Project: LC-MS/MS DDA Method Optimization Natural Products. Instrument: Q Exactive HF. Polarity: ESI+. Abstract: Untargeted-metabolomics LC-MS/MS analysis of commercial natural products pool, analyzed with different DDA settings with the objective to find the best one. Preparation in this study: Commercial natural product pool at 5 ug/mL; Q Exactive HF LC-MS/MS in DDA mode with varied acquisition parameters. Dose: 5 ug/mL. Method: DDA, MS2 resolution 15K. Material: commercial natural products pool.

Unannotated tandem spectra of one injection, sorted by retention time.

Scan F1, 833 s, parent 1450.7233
strong (>30%): 226.952 362.926 430.914
medium (5-30%): 158.964 294.939 498.901 566.889 634.874
weak (<5%): 702.856

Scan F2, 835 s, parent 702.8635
strong (>30%): 90.977 158.964 226.952
medium (5-30%): 362.926

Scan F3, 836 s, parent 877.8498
strong (>30%): 90.977 129.988 158.964 226.952 265.963
medium (5-30%): 74.097 189.788 197.976 221.759 221.779 226.926 362.928 401.936
weak (<5%): 109.019 117.922 198.956

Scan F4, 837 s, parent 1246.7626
strong (>30%): 158.964 226.952 362.926 430.914
medium (5-30%): 90.977 217.814 294.938 498.898 566.887

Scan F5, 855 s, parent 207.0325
strong (>30%): 73.047 91.058 137.083 179.093 207.032
medium (5-30%): 105.871 122.881 129.955 133.015

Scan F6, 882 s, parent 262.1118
strong (>30%): 73.047 91.058 239.095
medium (5-30%): 85.976 116.053 219.951 221.087

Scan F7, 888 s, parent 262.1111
strong (>30%): 73.047 91.058 239.095
medium (5-30%): 219.796 221.085

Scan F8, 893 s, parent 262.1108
strong (>30%): 73.047 91.058 239.095
medium (5-30%): 221.085

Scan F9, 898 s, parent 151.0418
strong (>30%): 67.030 68.027 68.033 69.045 69.058 73.047 75.027 81.070 82.054 95.086 100.936 109.065 109.076 110.080 123.080 151.042
medium (5-30%): 107.086 109.102

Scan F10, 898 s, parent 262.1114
strong (>30%): 73.047 91.058 239.095
medium (5-30%): 221.085

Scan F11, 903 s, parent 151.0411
strong (>30%): 67.030 67.055 68.033 69.058 75.044 79.054 81.070 82.053 91.058 95.049 95.086 98.098 100.936 109.065 110.072 110.080 123.080 151.042

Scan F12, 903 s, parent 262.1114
strong (>30%): 73.047 91.058 239.095
medium (5-30%): 221.085
weak (<5%): 239.123

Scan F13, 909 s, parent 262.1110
strong (>30%): 73.047 91.058 239.095
medium (5-30%): 221.084

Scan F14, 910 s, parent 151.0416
strong (>30%): 67.030 68.033 69.045 69.058 81.070 82.053 93.055 95.086 100.936 109.065 109.076 110.080 123.080 151.042

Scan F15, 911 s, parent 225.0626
strong (>30%): 64.982 73.047 75.044 91.058 93.055 207.033 211.010

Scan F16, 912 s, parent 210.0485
strong (>30%): 64.946 87.044 105.034 125.083 126.086 141.048 182.075

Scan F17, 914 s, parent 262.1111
strong (>30%): 73.047 91.058 239.095
medium (5-30%): 221.084

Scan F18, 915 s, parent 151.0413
strong (>30%): 67.055 68.033 68.050 69.058 73.047 81.070 82.053 91.058 95.086 100.936 109.065 109.076 109.102 110.080 123.080 151.041
medium (5-30%): 69.045 93.071

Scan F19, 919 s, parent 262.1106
strong (>30%): 73.048 91.058 239.095
medium (5-30%): 221.084
weak (<5%): 222.038

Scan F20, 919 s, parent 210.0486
strong (>30%): 105.034 125.083 126.086 141.048 182.075 210.048
medium (5-30%): 112.070 123.134

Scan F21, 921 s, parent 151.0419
strong (>30%): 67.030 68.033 69.045 69.058 81.070 82.053 91.058 95.086 100.936 109.077 110.073 110.080 123.081 151.042
medium (5-30%): 86.025

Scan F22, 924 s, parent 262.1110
strong (>30%): 73.047 91.058 239.095
medium (5-30%): 221.085

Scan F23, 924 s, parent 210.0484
strong (>30%): 87.045 91.899 105.034 111.067 118.032 125.082 126.086 141.047 156.876 182.074
medium (5-30%): 71.940 112.070

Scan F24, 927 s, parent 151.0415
strong (>30%): 67.030 68.033 69.046 69.058 73.048 75.044 81.070 82.053 93.055 95.086 100.936 109.076 110.072 110.080 123.080 151.042
medium (5-30%): 123.031

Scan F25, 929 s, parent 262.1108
strong (>30%): 73.047 91.058 239.095
medium (5-30%): 221.085

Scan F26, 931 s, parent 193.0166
strong (>30%): 57.071 96.056 137.082 161.082 167.055 170.035
medium (5-30%): 86.004 147.952

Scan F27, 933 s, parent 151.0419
strong (>30%): 67.030 68.033 69.045 69.058 81.070 82.053 91.058 95.086 100.936 105.071 109.077 109.101 110.080 123.080 151.042
medium (5-30%): 67.055 86.024 95.049

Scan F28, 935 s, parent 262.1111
strong (>30%): 73.047 91.058 239.095
medium (5-30%): 221.084

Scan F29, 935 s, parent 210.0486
strong (>30%): 87.045 105.034 111.067 118.032 125.082 126.086 141.048 182.075 210.049

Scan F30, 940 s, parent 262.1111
strong (>30%): 73.047 91.058 239.095
medium (5-30%): 221.085

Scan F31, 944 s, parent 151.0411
strong (>30%): 67.030 68.033 69.058 75.044 81.070 82.053 91.059 93.055 95.086 100.936 109.065 109.076 109.102 110.080 123.080 151.042
medium (5-30%): 104.882

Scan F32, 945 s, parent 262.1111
strong (>30%): 73.047 91.058 239.095
medium (5-30%): 221.084

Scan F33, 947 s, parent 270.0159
strong (>30%): 73.047 83.956 85.100 91.058

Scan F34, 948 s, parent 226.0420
strong (>30%): 226.043
medium (5-30%): 120.056 219.178
weak (<5%): 81.084 115.940 126.033

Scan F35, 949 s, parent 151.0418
strong (>30%): 67.030 68.033 69.058 73.048 75.044 81.070 82.053 91.058 93.055 95.086 100.936 109.066 109.076 109.101 110.080 123.080 139.121 151.041

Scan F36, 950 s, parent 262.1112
strong (>30%): 73.047 91.058 239.095
medium (5-30%): 221.085

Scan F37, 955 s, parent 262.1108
strong (>30%): 73.047 91.058 239.095
medium (5-30%): 221.085
